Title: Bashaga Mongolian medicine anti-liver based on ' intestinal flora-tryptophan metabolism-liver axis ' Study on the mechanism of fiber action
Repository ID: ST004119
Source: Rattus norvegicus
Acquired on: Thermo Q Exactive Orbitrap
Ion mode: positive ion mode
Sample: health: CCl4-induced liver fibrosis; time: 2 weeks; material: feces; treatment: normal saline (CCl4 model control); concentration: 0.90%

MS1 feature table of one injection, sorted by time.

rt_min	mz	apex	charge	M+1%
11.40	645.470	1.6e6	-	-
11.40	626.484	1.4e6	1	35
11.40	380.209	1.3e6	1	28
11.40	440.326	1.2e6	1	25
11.40	453.334	9.8e5	-	-
11.40	617.475	9.0e5	-	-
11.40	578.512	7.8e5	1	39
11.40	371.241	7.1e5	-	-
11.40	643.456	6.7e5	-	-
11.40	455.314	6.5e5	-	-
11.40	357.147	5.0e5	-	-
11.40	445.278	3.7e5	-	-
11.40	611.428	3.5e5	-	-
11.40	440.286	3.3e5	-	-
11.40	470.276	3.2e5	-	-
11.40	473.309	2.8e5	-	-
11.40	690.404	2.2e5	-	-
11.40	485.250	1.9e5	-	-
11.44	591.460	1.9e6	1	39
11.44	340.285	1.3e6	-	-
11.44	599.413	2.7e5	-	-
11.44	403.748	2.1e5	-	-
11.44	341.230	1.5e5	-	-
11.48	789.533	1.9e6	1	50
11.48	479.350	6.1e5	-	-
11.48	439.358	5.9e5	-	-
11.48	283.263	5.1e5	-	-
11.48	112.520	3.9e5	-	-
11.48	625.504	2.8e5	-	-
11.48	573.452	2.7e5	-	-
11.48	295.227	2.2e5	-	-
11.48	210.998	1.7e5	-	-
11.51	429.373	1.2e6	1	46
11.51	647.486	7.8e5	-	-
11.51	383.331	3.8e5	-	-
11.51	573.317	3.3e5	-	-
11.51	562.520	3.1e5	-	-
11.51	471.343	2.4e5	-	-
11.51	270.301	2.4e5	-	-
11.51	442.125	2.0e5	-	-
11.51	316.183	2.0e5	-	-
11.51	311.258	1.6e5	-	-
11.55	613.480	1.9e6	1	32
11.55	447.347	1.1e6	1	29
11.55	455.350	9.1e5	-	-
11.55	415.357	8.2e5	-	-
11.55	627.460	7.2e5	-	-
11.55	483.345	6.6e5	-	-
11.55	469.329	6.6e5	1	37
11.55	595.491	5.8e5	-	-
11.55	354.191	5.7e5	-	-
11.55	230.140	5.3e5	-	-
11.55	593.477	4.5e5	-	-
11.55	747.442	4.4e5	-	-
11.55	631.359	4.3e5	-	-
11.55	573.488	4.3e5	-	-
11.55	625.480	4.1e5	-	-
11.55	393.298	4.1e5	-	-
11.55	645.414	3.9e5	-	-
11.55	584.502	3.7e5	-	-
11.55	601.473	3.5e5	-	-
11.55	380.301	3.5e5	-	-
11.55	457.331	3.4e5	-	-
11.55	544.509	3.2e5	-	-
11.55	235.133	3.1e5	-	-
11.55	301.126	3.1e5	-	-
11.55	605.314	2.8e5	-	-
11.55	200.256	2.7e5	-	-
11.55	775.437	2.7e5	-	-
11.55	721.325	2.6e5	-	-
11.55	330.300	2.6e5	-	-
11.55	257.115	2.5e5	-	-
11.55	721.577	2.5e5	-	-
11.55	243.084	2.4e5	-	-
11.55	716.442	2.4e5	-	-
11.55	241.104	2.3e5	-	-
11.55	274.238	2.3e5	-	-
11.55	228.233	2.3e5	-	-
11.55	461.288	2.2e5	-	-
11.55	303.272	2.1e5	-	-
11.55	456.280	1.8e5	-	-
11.55	631.455	1.7e5	-	-
11.55	326.197	1.6e5	-	-
11.55	409.310	1.6e5	-	-
11.55	565.274	1.6e5	-	-
11.55	850.252	1.4e5	-	-
11.55	662.410	1.0e5	-	-
11.55	476.256	9.6e4	-	-
11.58	284.295	1.7e6	-	-
11.58	468.353	4.1e5	-	-
11.58	536.504	2.5e5	-	-
11.58	821.601	2.5e5	-	-
11.58	200.313	2.3e5	-	-
11.58	388.222	2.2e5	-	-
11.58	358.295	2.1e5	-	-
11.58	728.406	1.9e5	-	-
11.58	612.322	1.8e5	-	-
11.58	663.283	1.8e5	-	-
11.58	603.498	1.7e5	-	-
11.62	383.367	3.8e5	-	-
